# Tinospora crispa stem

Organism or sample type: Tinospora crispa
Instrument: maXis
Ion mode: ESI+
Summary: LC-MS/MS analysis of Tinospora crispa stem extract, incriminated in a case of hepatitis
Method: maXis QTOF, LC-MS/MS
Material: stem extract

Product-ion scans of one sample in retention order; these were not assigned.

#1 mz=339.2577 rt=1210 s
<MZ>91.053 103.077 111.080 121.102 145.121 150.134 165.065 170.857 244.084 299.294</MZ>
<i>22 35 22 35 21 20 24 39 19 100</i>

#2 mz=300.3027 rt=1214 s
<MZ>95.084 103.075 113.099 117.090 151.043 151.864 160.911 166.864 175.149 258.941</MZ>
<i>17 56 17 100 17 17 18 21 24 19</i>

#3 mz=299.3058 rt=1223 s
<MZ>95.083 103.076 117.090 123.119 131.104 132.977 146.009 148.936 164.919 187.855</MZ>
<i>23 100 34 19 17 16 16 16 17 16</i>

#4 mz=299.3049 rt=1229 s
<MZ>91.054 95.085 97.065 103.021 103.074 109.102 117.091 127.889 149.132 189.858</MZ>
<i>42 52 38 24 78 34 100 27 24 31</i>

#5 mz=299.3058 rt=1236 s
<MZ>91.053 95.085 97.063 103.075 109.100 117.089 131.106 194.940 229.025 254.029</MZ>
<i>17 29 35 100 23 26 20 17 21 16</i>

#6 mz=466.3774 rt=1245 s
<MZ>131.085 173.132 174.133 255.208 294.263 320.842 327.234 346.914 384.289 385.296</MZ>
<i>9 56 8 13 8 10 15 8 100 47</i>

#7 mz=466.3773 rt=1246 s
<MZ>173.132 174.135 185.129 255.211 327.236 329.167 384.291 385.293 426.013 466.372</MZ>
<i>26 9 5 10 5 5 100 37 8 5</i>

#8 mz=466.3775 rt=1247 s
<MZ>173.132 270.838 308.763 327.229 383.247 384.289 385.294 386.299 426.015 466.370</MZ>
<i>25 8 7 13 11 100 50 13 7 9</i>

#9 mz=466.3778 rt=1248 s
<MZ>158.100 173.132 239.815 368.712 380.821 383.244 384.288 385.292 401.256 426.006</MZ>
<i>17 77 18 16 15 26 94 100 32 20</i>

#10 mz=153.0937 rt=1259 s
<MZ>92.059 92.901 94.067 105.072 107.089 112.099 123.044 123.125 125.109 137.063</MZ>
<i>31 23 39 55 68 29 100 17 31 68</i>

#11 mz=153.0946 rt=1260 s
<MZ>91.055 92.900 95.048 96.081 109.063 111.091 120.063 123.045 125.107 135.089</MZ>
<i>79 32 53 65 33 96 67 100 46 38</i>

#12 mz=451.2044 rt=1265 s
<MZ>210.204 224.898 246.788 311.918 351.133 352.137 369.143 387.149 405.162 423.172</MZ>
<i>28 30 36 35 71 29 53 71 100 47</i>

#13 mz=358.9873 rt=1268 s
<MZ>102.066 105.035 105.069 116.053 117.056 127.039 138.090 184.829 274.870 323.248</MZ>
<i>20 20 20 100 19 23 20 24 22 21</i>

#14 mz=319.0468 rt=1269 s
<MZ>97.032 103.053 116.053 118.050 151.020 165.010 171.013 172.016 174.879 206.899</MZ>
<i>23 19 100 23 56 19 68 21 19 19</i>

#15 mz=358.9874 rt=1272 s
<MZ>88.022 116.054 117.056 152.151 163.153 220.904 247.072 248.854 270.863 291.109</MZ>
<i>23 100 28 13 19 20 21 20 14 16</i>

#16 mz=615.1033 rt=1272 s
<MZ>116.054 171.015 172.016 173.008 240.938 319.040 320.046 321.039 470.543 506.773</MZ>
<i>6 100 12 8 5 95 16 14 4 4</i>

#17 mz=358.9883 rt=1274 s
<MZ>105.033 116.053 117.055 138.964 167.952 200.895 215.902 225.042 289.799 323.239</MZ>
<i>42 100 12 11 11 14 14 12 13 14</i>

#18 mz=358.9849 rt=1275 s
<MZ>105.033 116.052 118.049 125.095 173.051 251.043 257.837 287.029 287.845 334.788</MZ>
<i>58 100 23 23 23 39 23 22 20 20</i>

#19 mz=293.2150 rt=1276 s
<MZ>98.976 116.050 133.100 147.034 148.024 156.890 209.034 211.043 252.966 264.171</MZ>
<i>33 44 24 22 100 31 29 25 22 35</i>

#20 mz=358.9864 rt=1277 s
<MZ>97.992 105.034 113.059 116.053 163.031 215.843 235.773 243.023 266.912 281.174</MZ>
<i>12 17 15 100 13 12 13 15 12 14</i>

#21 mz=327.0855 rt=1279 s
<MZ>98.982 143.999 152.062 153.067 172.172 227.084 233.033 251.046 258.793 327.089</MZ>
<i>43 34 43 37 32 41 30 100 24 37</i>

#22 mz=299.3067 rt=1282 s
<MZ>90.045 95.084 103.075 116.055 117.091 121.102 137.007 148.024 194.905 218.953</MZ>
<i>32 31 92 98 100 38 27 70 26 29</i>

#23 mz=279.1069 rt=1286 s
<MZ>133.071 149.024 152.061 165.071 167.086 169.054 176.063 177.072 178.076 234.143</MZ>
<i>34 35 40 78 78 34 34 32 100 34</i>

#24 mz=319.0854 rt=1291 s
<MZ>116.053 127.054 145.065 146.069 155.059 156.063 156.891 174.129 221.915 253.844</MZ>
<i>26 54 82 28 100 16 31 16 17 17</i>

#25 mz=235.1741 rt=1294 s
<MZ>96.053 107.065 130.983 133.104 151.027 165.915 170.920 179.108 183.055 219.137</MZ>
<i>16 14 16 15 16 13 15 100 21 15</i>

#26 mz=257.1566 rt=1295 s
<MZ>94.065 103.074 106.044 133.047 139.002 142.969 149.045 154.029 204.018 210.108</MZ>
<i>18 22 23 24 20 20 100 22 20 18</i>

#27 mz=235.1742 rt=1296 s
<MZ>107.051 125.970 138.962 163.074 177.092 177.939 179.106 185.929 211.041 235.171</MZ>
<i>19 19 20 21 24 24 100 19 24 28</i>

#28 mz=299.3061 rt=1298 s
<MZ>97.105 103.074 107.085 116.052 118.047 131.107 147.905 148.023 250.938 279.985</MZ>
<i>27 45 28 100 36 36 19 40 20 22</i>

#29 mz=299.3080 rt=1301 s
<MZ>95.084 103.074 109.102 116.053 117.090 143.983 163.148 174.909 230.926 260.206</MZ>
<i>49 100 24 62 34 20 25 20 21 19</i>

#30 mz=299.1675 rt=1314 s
<MZ>93.073 97.000 103.073 104.078 107.086 116.054 117.090 131.108 148.025 188.023</MZ>
<i>50 30 79 42 40 100 32 47 29 29</i>

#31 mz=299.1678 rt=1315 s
<MZ>95.085 103.077 109.102 116.053 117.092 125.095 131.104 148.025 178.881 282.320</MZ>
<i>100 85 65 39 54 40 41 88 42 43</i>

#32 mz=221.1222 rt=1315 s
<MZ>91.053 105.069 128.067 137.057 138.058 145.064 146.075 161.095 164.083 165.053</MZ>
<i>27 65 26 63 28 51 34 100 40 39</i>

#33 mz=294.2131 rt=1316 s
<MZ>116.054 121.065 137.060 161.096 162.101 165.055 175.110 179.106 203.109 221.117</MZ>
<i>7 8 12 100 10 26 16 37 9 27</i>

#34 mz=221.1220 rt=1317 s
<MZ>103.055 119.046 121.066 128.062 133.101 137.062 145.062 164.082 165.056 179.108</MZ>
<i>26 27 31 28 37 100 35 34 63 35</i>

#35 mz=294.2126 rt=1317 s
<MZ>105.068 119.086 133.102 137.059 161.096 165.055 175.112 179.106 203.108 221.119</MZ>
<i>8 8 8 20 100 42 12 28 15 21</i>

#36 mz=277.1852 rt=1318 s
<MZ>121.064 133.065 137.061 138.059 149.024 150.096 161.097 162.099 179.107 184.927</MZ>
<i>21 29 33 21 21 24 100 27 42 24</i>

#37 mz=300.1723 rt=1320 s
<MZ>95.087 103.076 117.052 118.094 135.117 137.032 165.010 169.032 192.184 224.916</MZ>
<i>23 100 28 39 31 25 23 28 26 23</i>

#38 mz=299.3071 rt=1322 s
<MZ>97.101 103.075 109.062 116.052 121.102 125.097 135.119 148.025 150.022 151.025</MZ>
<i>56 100 58 61 66 55 60 45 41 41</i>

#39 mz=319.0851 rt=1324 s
<MZ>105.067 121.011 127.055 128.069 129.067 135.029 145.065 146.068 155.062 265.121</MZ>
<i>25 22 100 27 34 28 70 23 61 27</i>

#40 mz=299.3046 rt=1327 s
<MZ>95.086 97.101 103.075 105.956 107.084 109.103 116.052 117.088 121.102 148.026</MZ>
<i>48 42 100 20 26 20 25 38 21 23</i>

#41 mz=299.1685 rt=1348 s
<MZ>103.075 107.084 117.069 117.092 118.049 121.101 137.038 148.022 229.220 290.074</MZ>
<i>100 23 24 29 25 56 28 33 26 24</i>

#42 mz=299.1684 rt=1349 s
<MZ>95.086 103.075 109.101 111.080 116.052 117.089 121.100 141.904 149.028 149.135</MZ>
<i>27 100 19 32 16 24 23 24 20 25</i>

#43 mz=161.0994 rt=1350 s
<MZ>105.069 115.051 116.061 117.071 121.064 128.062 131.049 145.065 146.072 155.061</MZ>
<i>61 27 30 40 100 70 70 43 55 48</i>

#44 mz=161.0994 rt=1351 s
<MZ>100.955 105.068 116.057 122.071 127.039 128.061 131.047 145.066 146.072 161.097</MZ>
<i>28 71 21 11 13 25 62 41 100 19</i>

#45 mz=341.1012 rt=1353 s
<MZ>103.076 105.033 111.118 116.052 121.103 152.061 167.088 246.914 247.051 299.298</MZ>
<i>100 73 82 78 55 45 65 54 61 63</i>

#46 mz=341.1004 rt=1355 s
<MZ>95.087 105.033 123.114 152.061 163.073 165.071 169.058 228.093 229.039 299.299</MZ>
<i>64 69 90 100 87 82 75 99 64 59</i>

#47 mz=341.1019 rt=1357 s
<MZ>91.053 124.049 126.138 131.107 148.021 186.827 229.040 229.108 247.050 266.066</MZ>
<i>36 40 35 55 38 47 100 45 38 39</i>

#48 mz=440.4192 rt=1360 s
<MZ>102.091 130.982 142.941 283.264 284.267 300.292 335.894 340.324 341.327 426.014</MZ>
<i>28 14 18 100 39 18 14 92 18 23</i>

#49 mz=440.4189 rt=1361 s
<MZ>96.927 102.091 283.265 284.269 301.296 340.320 341.331 385.347 438.319 440.413</MZ>
<i>18 15 65 33 15 100 30 19 16 55</i>

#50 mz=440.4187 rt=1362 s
<MZ>102.092 283.262 284.270 300.292 302.302 340.321 341.322 365.141 426.007 437.186</MZ>
<i>14 33 15 16 12 100 20 15 13 16</i>

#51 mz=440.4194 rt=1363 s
<MZ>184.830 273.111 283.263 315.193 340.321 341.326 341.377 365.152 419.177 426.013</MZ>
<i>19 16 83 20 100 45 16 34 41 34</i>

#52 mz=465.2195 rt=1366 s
<MZ>224.915 352.800 365.146 383.156 383.249 401.166 402.172 419.180 420.185 437.188</MZ>
<i>26 23 85 100 32 60 26 88 43 66</i>

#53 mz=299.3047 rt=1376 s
<MZ>95.089 97.062 103.076 109.103 116.051 117.092 123.116 185.927 207.212 253.102</MZ>
<i>33 25 100 65 49 29 26 32 26 29</i>

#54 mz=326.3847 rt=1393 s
<MZ>98.987 139.026 153.003 178.892 179.000 184.205 186.222 186.829 187.228 233.004</MZ>
<i>18 13 30 16 13 15 100 16 24 13</i>

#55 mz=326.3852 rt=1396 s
<MZ>97.047 98.985 106.038 121.012 134.943 186.219 264.864 266.174 291.247 297.103</MZ>
<i>30 74 25 29 28 100 32 30 28 30</i>

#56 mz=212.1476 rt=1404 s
<MZ>88.951 94.967 100.932 113.963 119.076 120.080 136.952 140.962 141.000 170.094</MZ>
<i>21 20 39 21 21 100 19 34 19 29</i>

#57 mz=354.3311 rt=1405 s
<MZ>99.062 109.045 113.078 117.072 119.085 148.994 242.129 253.107 260.798 293.030</MZ>
<i>100 23 26 23 22 23 22 20 25 23</i>

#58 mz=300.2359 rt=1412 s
<MZ>93.070 94.900 96.995 97.078 103.075 117.089 121.102 125.095 211.879 240.185</MZ>
<i>47 34 35 38 100 58 70 50 32 36</i>

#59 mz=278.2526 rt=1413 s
<MZ>93.068 95.084 119.086 121.031 121.040 121.100 131.086 145.100 149.023 156.889</MZ>
<i>22 11 7 7 8 16 14 11 100 9</i>

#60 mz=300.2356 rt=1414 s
<MZ>93.070 103.075 117.090 121.099 121.111 133.099 149.133 174.897 189.904 220.885</MZ>
<i>72 100 44 50 43 42 48 44 44 63</i>
